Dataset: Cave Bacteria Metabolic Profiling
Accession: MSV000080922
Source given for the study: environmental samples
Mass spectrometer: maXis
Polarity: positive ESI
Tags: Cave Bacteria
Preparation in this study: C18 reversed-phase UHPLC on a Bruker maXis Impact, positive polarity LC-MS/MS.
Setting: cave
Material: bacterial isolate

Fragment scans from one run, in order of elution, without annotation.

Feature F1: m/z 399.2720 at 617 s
83.0876(9)
105.0700(12)
109.1015(9)
116.9598(13)
124.0840(9)
128.1376(9)
130.1605(27)
131.0044(8)
131.1637(7)
145.1019(9)
159.1212(12)
164.1145(8)
176.1903(11)
176.9926(10)
190.9048(7)
193.1000(7)
200.2360(19)
204.9979(7)
215.0305(8)
219.0335(7)
227.8099(8)
233.1361(7)
260.0164(9)
267.0801(6)
288.1943(8)
310.9523(8)
313.2630(7)
323.0270(7)
358.1741(10)
378.6645(7)
379.3058(8)
380.3143(7)
389.2077(7)
397.2131(6)
397.3189(9)
399.2728(100)

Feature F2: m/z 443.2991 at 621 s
74.0354(6)
95.0827(7)
109.1036(4)
116.1443(7)
128.1534(4)
130.1572(7)
161.0957(6)
163.0722(5)
172.2157(7)
191.9389(5)
200.1179(6)
200.2396(42)
202.2126(5)
209.1972(5)
211.9432(7)
216.0636(4)
225.0492(7)
232.0660(5)
242.2746(4)
247.1753(6)
252.9242(6)
316.1758(4)
328.3290(6)
329.3166(6)
342.7912(6)
370.2295(4)
397.2885(4)
398.2954(5)
408.0820(4)
413.2219(5)
427.2963(5)
440.4126(6)
441.1429(5)
441.2073(6)
441.3522(4)
443.2995(100)

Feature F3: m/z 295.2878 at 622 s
70.0122(3)
73.0602(3)
74.0164(3)
84.9771(3)
99.9423(3)
102.1284(4)
116.1463(3)
118.1450(3)
128.1384(8)
128.9714(2)
129.9870(3)
130.1597(69)
131.1628(14)
132.0301(3)
132.0757(3)
143.0831(3)
156.0022(2)
164.1525(3)
165.1600(3)
172.0877(2)
179.0672(3)
184.2065(4)
186.1882(3)
186.2233(100)
187.2257(4)
190.0486(3)
193.0998(2)
200.2386(18)
201.2414(2)
206.1234(3)
212.2527(2)
214.2650(2)
248.8340(3)
265.3285(2)
281.1411(2)

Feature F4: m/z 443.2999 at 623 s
116.9081(10)
122.1166(8)
130.1608(14)
131.1658(8)
139.0390(8)
195.0326(8)
200.2379(80)
201.2440(6)
205.1286(8)
210.2188(9)
218.0283(9)
222.9960(6)
269.1564(9)
270.3088(5)
277.2121(6)
289.8025(8)
311.0466(8)
322.8159(5)
325.2598(10)
339.1459(8)
340.0471(11)
349.1091(8)
351.0952(6)
351.8107(7)
353.8157(7)
397.2800(6)
397.3077(5)
421.8483(6)
424.2278(10)
441.2091(5)
441.3135(8)
443.2978(100)

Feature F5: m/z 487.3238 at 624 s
128.1400(5)
130.1622(5)
144.1734(4)
146.1815(4)
161.8181(5)
172.2027(5)
175.1445(5)
200.2404(40)
201.2447(3)
214.0611(5)
236.0590(4)
242.2809(4)
256.2987(11)
257.2961(3)
262.1203(4)
270.3184(7)
271.3253(4)
296.1449(5)
314.0800(4)
314.1786(4)
316.1901(3)
316.2184(4)
322.1525(3)
343.1742(3)
351.2262(5)
362.0332(4)
396.3502(4)
400.1901(7)
427.2801(4)
431.1594(4)
481.5835(4)
484.3268(4)
484.3924(3)
485.3510(4)
485.3790(4)
487.3232(100)

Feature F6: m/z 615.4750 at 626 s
53.0203(2)
94.0100(2)
128.1444(2)
130.1605(6)
143.0405(2)
144.1792(2)
144.8578(2)
149.1306(2)
169.8890(2)
186.2189(3)
200.2387(20)
201.2407(2)
201.8567(1)
209.7727(2)
218.0463(2)
243.2254(2)
270.0119(2)
270.3165(100)
271.3192(15)
271.9655(2)
272.3192(2)
272.8874(1)
273.3210(2)
277.0338(3)
284.3369(1)
326.3798(2)
393.3048(2)
397.4510(2)
415.2691(2)
416.2459(1)
416.8747(2)
486.3718(2)
495.0108(1)
527.2648(2)
567.0216(2)
613.3111(2)

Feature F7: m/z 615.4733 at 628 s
50.0677(3)
105.0820(2)
133.0873(2)
141.9677(2)
144.1073(3)
162.9678(2)
183.9598(2)
186.2224(2)
187.2256(2)
200.2369(14)
201.2409(2)
205.9863(2)
214.2497(3)
216.1450(2)
223.9587(2)
233.0083(2)
242.2834(2)
251.9415(2)
263.8152(2)
269.7469(2)
270.0637(2)
270.2662(5)
270.3155(100)
270.7501(2)
271.3190(20)
272.3174(2)
272.9295(2)
273.0477(2)
320.7583(2)
383.3587(2)
399.2275(2)
403.1013(2)
412.2076(2)
477.1390(2)
613.3356(4)
613.3852(2)

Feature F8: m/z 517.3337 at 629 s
81.0725(9)
95.0846(13)
130.1617(12)
158.9935(12)
172.2085(16)
173.2058(16)
174.2145(15)
186.2233(12)
198.7929(10)
200.2386(100)
201.2395(32)
242.2834(39)
243.0736(9)
256.2985(18)
260.7896(13)
266.2590(11)
270.3221(42)
271.3190(13)
284.3034(10)
284.3351(26)
287.0348(9)
303.0742(9)
313.2702(9)
332.2378(10)
379.1754(9)
391.1790(10)
426.2287(14)
430.2847(11)
437.3976(10)
460.8257(9)
471.3264(9)
476.1375(12)
481.9673(10)
515.3547(9)
515.3907(9)
517.3354(86)

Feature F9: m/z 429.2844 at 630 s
100.9646(9)
106.0668(10)
119.0870(6)
128.0748(8)
130.1641(8)
131.0773(6)
133.0877(5)
148.0404(10)
161.9826(8)
181.0467(6)
186.1832(9)
193.1306(6)
194.9664(5)
198.2105(7)
200.2381(15)
201.2360(7)
206.0782(7)
259.0688(6)
270.3127(6)
279.0858(7)
286.2273(6)
287.2371(6)
291.1956(5)
307.1960(6)
309.1501(6)
314.2563(7)
349.2139(6)
361.1526(7)
363.0894(5)
383.1691(5)
383.2625(5)
423.9586(7)
426.4958(7)
427.2433(6)
427.3318(10)
429.2837(100)

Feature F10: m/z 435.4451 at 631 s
116.1443(2)
200.2394(100)
201.2428(17)
202.2440(1)
270.3175(20)
271.3194(3)

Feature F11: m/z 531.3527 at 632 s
102.1345(11)
122.0994(8)
130.1611(15)
144.1818(13)
145.0950(8)
154.1980(7)
184.2096(16)
186.2232(14)
187.2236(8)
200.2370(62)
201.2382(16)
228.2720(19)
229.2711(8)
239.2586(10)
243.2848(8)
248.0390(10)
256.2997(51)
257.2984(15)
266.0422(8)
267.1002(8)
270.3183(86)
271.3185(19)
285.0820(8)
298.3457(40)
299.3492(14)
318.8187(8)
367.1805(8)
408.1953(8)
412.1768(8)
417.2123(7)
419.2408(9)
459.2788(8)
470.9993(11)
476.3421(8)
504.2220(10)
531.3528(100)

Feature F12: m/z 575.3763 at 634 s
80.9242(4)
130.1589(3)
144.1747(4)
186.2212(8)
200.2409(10)
201.2420(3)
203.9013(3)
211.9263(3)
219.9617(3)
228.2700(22)
229.2738(3)
233.1185(3)
242.2833(4)
251.0221(3)
251.2142(4)
269.8590(4)
270.2183(3)
270.3167(100)
270.7708(3)
271.2289(4)
271.3173(35)
294.1306(3)
297.8480(3)
298.3479(15)
299.3522(6)
329.2560(3)
349.1216(3)
397.3369(3)
441.3085(3)
505.4147(5)
529.1024(3)
538.7339(4)
572.4363(3)
572.5219(3)
573.4498(3)
575.3817(35)

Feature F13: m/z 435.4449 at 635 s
116.1438(2)
200.2390(100)
201.2418(11)
270.3161(16)
271.3208(3)

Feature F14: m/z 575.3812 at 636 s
103.9686(4)
116.1406(5)
130.1593(7)
144.8866(5)
152.0578(4)
161.0050(4)
176.1799(3)
180.8675(3)
186.2294(5)
199.2108(4)
200.2374(23)
201.2398(6)
228.2682(24)
229.2757(4)
242.2903(4)
247.7664(5)
263.1189(4)
270.1557(4)
270.3167(100)
271.3178(24)
272.1163(6)
272.3229(5)
273.2527(4)
284.3403(4)
297.2783(4)
298.3484(10)
299.3529(9)
326.1357(4)
354.2053(4)
397.4075(4)
409.2556(4)
493.5879(3)
518.0897(5)
565.6026(5)
572.5212(4)
575.3801(42)

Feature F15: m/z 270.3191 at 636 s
102.1287(4)
114.1292(1)
158.1917(1)
184.2069(4)
185.2106(1)
186.2234(46)
187.2261(6)
270.3179(100)

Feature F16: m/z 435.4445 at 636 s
116.1430(2)
200.2387(100)
201.2417(16)
270.3164(21)
271.3190(4)

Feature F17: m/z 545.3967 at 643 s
116.1431(1)
200.1854(1)
200.2386(100)
201.2404(15)
202.2438(2)
242.2865(3)
270.3158(24)
271.3189(6)

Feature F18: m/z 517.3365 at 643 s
100.9745(8)
130.1662(6)
172.2102(15)
174.9919(5)
199.0732(6)
199.2303(5)
200.1826(9)
200.2368(33)
201.2386(6)
202.2494(7)
228.2753(6)
237.1199(6)
241.0571(7)
242.2815(14)
243.2845(9)
244.2372(7)
244.2930(7)
256.2994(14)
263.0930(6)
263.2059(6)
269.2057(6)
270.3191(15)
271.3198(9)
282.3260(7)
284.3332(9)
313.2701(6)
323.1272(6)
327.2170(6)
345.2097(6)
363.1648(6)
370.1033(7)
439.8496(6)
441.8530(5)
475.4307(6)
515.4297(6)
517.3356(100)

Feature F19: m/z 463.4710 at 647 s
86.9289(3)
95.0866(4)
116.1448(5)
119.0891(4)
146.9709(3)
161.8991(3)
173.2216(4)
177.9150(3)
178.0529(4)
186.2297(3)
200.0871(3)
200.2382(100)
201.2419(12)
222.9876(3)
228.2682(59)
229.2746(11)
239.1476(3)
242.2843(3)
253.1236(4)
256.2991(3)
257.2961(3)
258.0332(3)
267.7207(4)
270.3188(13)
271.3158(10)
273.3178(3)
287.1764(3)
298.3485(14)
299.3514(6)
301.1085(3)
335.0700(3)
345.1841(4)
405.2443(4)
460.3080(3)
461.2399(3)
461.3062(4)

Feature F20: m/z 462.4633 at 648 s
50.0157(4)
52.0577(5)
101.0902(4)
104.0840(4)
105.9253(4)
116.1377(6)
120.0888(5)
121.0667(4)
130.1660(5)
155.8061(5)
172.2181(4)
186.2229(5)
187.2191(5)
199.0252(6)
200.2383(100)
201.2403(32)
202.2447(8)
203.2425(4)
222.8061(5)
228.2697(64)
229.2666(9)
232.1565(4)
239.1071(4)
242.2831(4)
243.2910(5)
257.2956(5)
270.3167(17)
271.3178(8)
275.9657(5)
291.2322(5)
298.3462(12)
299.3518(4)
300.3633(4)
365.1519(4)
389.1876(4)
460.2967(7)

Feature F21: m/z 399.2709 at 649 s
119.9624(11)
123.9620(9)
127.9485(11)
130.1691(16)
133.0231(9)
147.1223(10)
157.0242(10)
160.9995(10)
167.0146(9)
168.1133(11)
184.8830(9)
190.0047(9)
200.0191(9)
200.2413(28)
215.0592(9)
219.0273(7)
228.9090(6)
239.1101(9)
266.0833(9)
273.2086(7)
293.1450(8)
296.2913(7)
326.1816(10)
328.1663(6)
330.1967(9)
341.2281(8)
349.7778(9)
351.1472(6)
353.2511(10)
371.2162(10)
379.3137(8)
380.3190(12)
381.2987(11)
397.2028(7)
397.3298(9)
399.2712(100)

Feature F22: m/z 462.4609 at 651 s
85.0262(5)
96.0830(4)
114.1324(3)
116.1430(4)
119.0775(3)
124.0568(4)
125.8343(3)
131.0833(3)
135.0847(4)
135.1171(4)
153.1546(4)
174.8069(3)
183.0114(4)
183.1458(4)
186.2242(9)
200.2383(100)
201.2399(17)
228.2683(61)
229.2714(5)
256.3032(4)
270.3152(21)
271.3087(6)
272.3059(3)
274.0626(3)
284.2045(4)
297.1531(3)
298.3468(10)
299.3420(4)
300.3517(7)
321.1560(3)
321.9865(4)
327.0929(3)
341.1939(3)
388.4296(5)
427.2036(4)
460.2903(7)

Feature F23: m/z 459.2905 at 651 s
48.9514(7)
74.0178(4)
111.0907(5)
116.1465(10)
128.1437(6)
130.1496(6)
131.1607(6)
140.1399(5)
149.0642(4)
158.9124(6)
184.8958(7)
186.2214(10)
200.2373(100)
201.2427(10)
228.2693(5)
231.0726(4)
242.2855(4)
255.0103(6)
256.0748(5)
256.3007(4)
270.3155(33)
279.0973(4)
288.2231(7)
298.3477(5)
313.2840(5)
327.1720(3)
334.1916(7)
355.2365(6)
385.2277(3)
393.2237(5)
417.1240(5)
457.3127(6)
457.3433(5)
459.2897(39)

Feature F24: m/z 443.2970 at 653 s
61.9254(5)
86.9839(6)
102.0935(4)
116.1479(6)
130.1518(5)
135.9663(6)
144.9909(5)
172.2016(7)
172.2225(6)
173.1341(7)
175.0303(5)
200.2375(54)
201.2421(10)
202.2369(5)
203.2445(4)
209.1126(4)
231.0876(7)
239.1522(3)
275.7037(5)
353.0555(4)
377.2364(4)
385.1339(4)
388.2884(4)
397.2900(7)
400.1876(3)
415.6717(7)
422.2220(4)
426.7269(4)
441.1360(4)
441.1987(4)
441.3657(4)
443.2948(100)

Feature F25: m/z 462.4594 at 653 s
64.9091(2)
79.0568(4)
102.0755(3)
109.0988(3)
116.1458(6)
119.0862(2)
152.0667(2)
158.1914(3)
167.8216(3)
169.8828(2)
174.2160(2)
176.8628(2)
185.2121(2)
185.8105(3)
187.2325(3)
190.0148(3)
200.1983(3)
200.2372(100)
201.2426(23)
218.0126(2)
219.1735(4)
220.9191(3)
228.2681(38)
229.2738(5)
239.2229(2)
243.1557(2)
256.1224(2)
257.2944(2)
267.1663(3)
268.3177(2)
270.3144(14)
271.3125(6)
283.1197(2)
298.3468(14)
459.2920(3)
460.3043(3)

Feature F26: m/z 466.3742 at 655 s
70.0620(7)
101.8651(9)
112.0505(7)
116.1448(18)
162.0934(9)
164.9939(10)
174.9731(13)
177.9648(6)
183.0415(9)
186.2226(9)
187.2255(10)
189.0085(9)
199.9003(9)
200.2370(68)
201.2437(24)
202.2425(10)
202.9024(8)
203.2395(9)
203.7896(7)
209.0759(8)
221.8929(9)
228.2700(100)
228.9960(8)
229.2738(35)
230.7984(9)
270.3197(10)
272.3123(6)
283.1809(7)
296.2501(7)
298.3481(7)
299.3480(16)
300.3527(7)
319.1297(11)
343.2321(6)
377.2184(7)
381.1898(9)

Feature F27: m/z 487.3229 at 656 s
77.9212(7)
107.0903(6)
130.1611(5)
131.1587(5)
144.1728(19)
146.1112(5)
170.9965(5)
184.2049(5)
185.0084(6)
185.1396(5)
185.2045(7)
186.2122(5)
193.0165(4)
200.2388(100)
201.2429(20)
207.0601(4)
228.2655(9)
242.2954(6)
256.3005(8)
258.3164(5)
258.8438(5)
270.3148(36)
271.3245(9)
288.1563(5)
311.9756(4)
351.3553(4)
365.1626(5)
379.0966(5)
399.1991(6)
401.1595(4)
435.4609(5)
441.1790(5)
463.3664(4)
468.7175(6)
484.3862(4)
487.3236(89)

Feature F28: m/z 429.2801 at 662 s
124.9664(6)
130.1544(7)
144.1762(11)
172.1081(6)
172.2125(7)
191.1184(9)
200.2367(30)
202.2373(7)
205.0171(6)
211.0780(7)
219.0769(11)
221.0112(6)
239.0052(6)
270.3031(9)
270.8804(8)
286.9899(9)
315.1575(8)
383.2957(6)
384.2692(7)
399.8426(6)
403.2642(8)
409.1694(4)
411.3919(6)
413.4669(4)
427.3306(8)
429.2827(100)

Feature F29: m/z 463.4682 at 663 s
55.0066(3)
85.0994(2)
100.0232(3)
116.1421(3)
130.1550(2)
144.0683(3)
144.1805(3)
164.9931(2)
169.8230(2)
171.1102(2)
174.9959(2)
186.2255(4)
187.2301(2)
189.0049(2)
191.9953(2)
197.0157(2)
200.2370(100)
201.2382(22)
211.1004(2)
228.2674(36)
229.0010(2)
229.2711(6)
230.2762(4)
237.0386(2)
244.2372(3)
256.2937(2)
270.3154(13)
271.3220(3)
277.7005(3)
292.1302(2)
298.3519(8)
299.3483(2)
311.1394(2)
356.1956(2)
357.1078(2)
381.1841(2)

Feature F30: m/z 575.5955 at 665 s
131.1605(2)
144.1788(3)
167.1217(2)
168.1151(2)
184.2070(2)
185.0280(2)
187.2165(2)
188.8055(2)
195.9069(2)
200.1362(2)
200.2366(14)
201.2376(6)
205.1075(2)
228.2661(8)
229.2846(2)
230.2722(2)
242.2791(5)
257.2910(2)
270.2223(2)
270.3149(100)
270.9646(2)
271.0464(2)
271.3170(23)
271.7316(2)
272.3196(5)
272.8296(2)
273.1613(2)
277.2072(2)
298.3445(7)
302.2213(2)
517.0457(2)
573.3825(2)
574.0491(2)
